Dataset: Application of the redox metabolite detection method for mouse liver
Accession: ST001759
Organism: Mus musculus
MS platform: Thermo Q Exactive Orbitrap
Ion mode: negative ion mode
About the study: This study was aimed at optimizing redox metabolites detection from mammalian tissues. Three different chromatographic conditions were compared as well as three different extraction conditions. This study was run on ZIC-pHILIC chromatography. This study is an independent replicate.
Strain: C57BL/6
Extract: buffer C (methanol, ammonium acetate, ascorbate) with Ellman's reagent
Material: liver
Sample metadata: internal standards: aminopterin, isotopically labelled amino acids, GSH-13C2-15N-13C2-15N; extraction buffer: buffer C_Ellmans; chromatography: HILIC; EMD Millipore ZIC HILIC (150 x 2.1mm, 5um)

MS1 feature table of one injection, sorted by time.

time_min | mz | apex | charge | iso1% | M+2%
14.85 | 306.986 | 5.8e5 | 1 | 13 | 10
14.85 | 257.982 | 2.3e5 | 1 | 16 | 7
14.85 | 364.991 | 9.3e4 | - | - | -
14.85 | 259.984 | 7.7e4 | - | - | -
14.85 | 503.055 | 5.0e4 | - | - | -
14.85 | 362.993 | 4.5e4 | - | - | -
14.85 | 426.937 | 4.2e4 | - | - | -
14.93 | 156.943 | 2.5e5 | - | - | -
14.93 | 222.915 | 2.2e5 | - | - | -
14.95 | 121.030 | 2.7e5 | - | - | -
14.95 | 96.977 | 6.8e4 | - | - | -
14.95 | 256.891 | 4.4e4 | - | - | -
14.98 | 169.992 | 4.1e5 | - | - | -
14.98 | 364.991 | 2.3e5 | 1 | 13 | -
14.98 | 152.989 | 2.2e5 | - | - | -
14.98 | 260.993 | 1.8e5 | - | - | -
14.98 | 503.055 | 1.3e5 | - | - | -
14.98 | 458.903 | 1.2e5 | - | - | -
14.98 | 286.060 | 1.1e5 | - | - | -
14.98 | 276.987 | 1.0e5 | - | - | -
14.98 | 416.947 | 1.0e5 | - | - | -
14.98 | 426.938 | 9.0e4 | - | - | -
14.98 | 362.994 | 8.7e4 | - | - | -
14.98 | 460.901 | 7.3e4 | - | - | -
14.98 | 346.056 | 7.2e4 | - | - | -
14.98 | 171.007 | 4.7e4 | - | - | -
14.98 | 286.920 | 4.4e4 | - | - | -
15.03 | 162.960 | 1.3e5 | - | - | -
15.03 | 109.041 | 3.9e4 | - | - | -
15.10 | 334.896 | 4.2e4 | - | - | -
15.13 | 99.045 | 4.3e4 | - | - | -
15.20 | 89.024 | 5.1e5 | - | - | -
15.23 | 306.986 | 3.2e5 | 1 | 14 | -
15.23 | 257.982 | 1.4e5 | 1 | 12 | 29
15.23 | 458.903 | 9.9e4 | - | - | -
15.23 | 364.991 | 7.5e4 | - | - | -
15.23 | 503.055 | 6.4e4 | - | - | -
15.23 | 286.060 | 5.1e4 | - | - | -
15.23 | 346.057 | 4.2e4 | - | - | -
15.28 | 180.958 | 7.1e4 | - | - | -
15.35 | 89.024 | 5.2e5 | - | - | -
15.35 | 396.971 | 8.3e4 | - | - | -
15.43 | 135.971 | 4.6e5 | - | - | -
15.43 | 115.004 | 1.9e5 | - | - | -
15.45 | 570.998 | 3.7e5 | - | - | -
15.45 | 115.076 | 3.1e5 | - | - | -
15.45 | 121.030 | 3.0e5 | - | - | -
15.45 | 364.991 | 3.0e5 | 1 | 15 | -
15.45 | 259.984 | 3.0e5 | - | - | -
15.45 | 503.055 | 2.8e5 | 1 | 24 | -
15.45 | 195.051 | 2.3e5 | - | - | -
15.45 | 286.060 | 2.1e5 | - | - | -
15.45 | 260.993 | 1.8e5 | - | - | -
15.45 | 458.903 | 1.7e5 | - | - | -
15.45 | 124.007 | 1.6e5 | - | - | -
15.45 | 426.937 | 1.5e5 | - | - | -
15.45 | 416.947 | 1.5e5 | 1 | 12 | -
15.45 | 276.987 | 1.4e5 | - | - | -
15.45 | 362.993 | 1.2e5 | 1 | 14 | -
15.45 | 275.013 | 1.1e5 | - | - | -
15.45 | 351.057 | 1.1e5 | 1 | 13 | -
15.45 | 460.900 | 1.0e5 | - | - | -
15.45 | 346.056 | 9.9e4 | - | - | -
15.45 | 321.986 | 9.2e4 | - | - | -
15.45 | 171.007 | 8.9e4 | - | - | -
15.45 | 259.977 | 8.8e4 | - | - | -
15.45 | 304.061 | 7.8e4 | - | - | -
15.45 | 340.125 | 7.5e4 | - | - | -
15.45 | 277.996 | 5.8e4 | - | - | -
15.45 | 665.110 | 5.6e4 | - | - | -
15.45 | 332.063 | 4.9e4 | - | - | -
15.45 | 123.999 | 4.8e4 | - | - | -
15.45 | 133.014 | 3.8e4 | - | - | -
15.45 | 398.957 | 3.7e4 | - | - | -
15.48 | 94.993 | 1.6e5 | - | - | -
15.48 | 96.977 | 5.6e4 | - | - | -
15.50 | 169.992 | 5.5e5 | - | - | -
15.50 | 89.025 | 5.5e5 | - | - | -
15.50 | 259.985 | 4.9e5 | - | - | -
15.50 | 364.991 | 3.4e5 | - | - | -
15.50 | 152.989 | 3.0e5 | - | - | -
15.50 | 570.998 | 2.8e5 | 1 | 29 | -
15.50 | 503.055 | 2.7e5 | - | - | -
15.50 | 260.993 | 2.5e5 | 1 | 11 | -
15.50 | 138.986 | 2.2e5 | - | - | -
15.50 | 276.987 | 2.1e5 | - | - | -
15.50 | 321.985 | 1.7e5 | - | - | -
15.50 | 426.937 | 1.7e5 | - | - | -
15.50 | 350.976 | 1.5e5 | - | - | -
15.50 | 286.060 | 1.4e5 | - | - | -
15.50 | 229.987 | 1.3e5 | - | - | -
15.50 | 199.983 | 1.2e5 | - | - | -
15.50 | 346.056 | 1.2e5 | - | - | -
15.50 | 275.013 | 9.6e4 | - | - | -
15.50 | 277.996 | 9.5e4 | - | - | -
15.50 | 110.991 | 9.3e4 | - | - | -
15.50 | 106.996 | 8.7e4 | - | - | -
15.50 | 304.061 | 8.6e4 | - | - | -
15.50 | 665.110 | 6.6e4 | - | - | -
15.50 | 527.044 | 6.1e4 | - | - | -
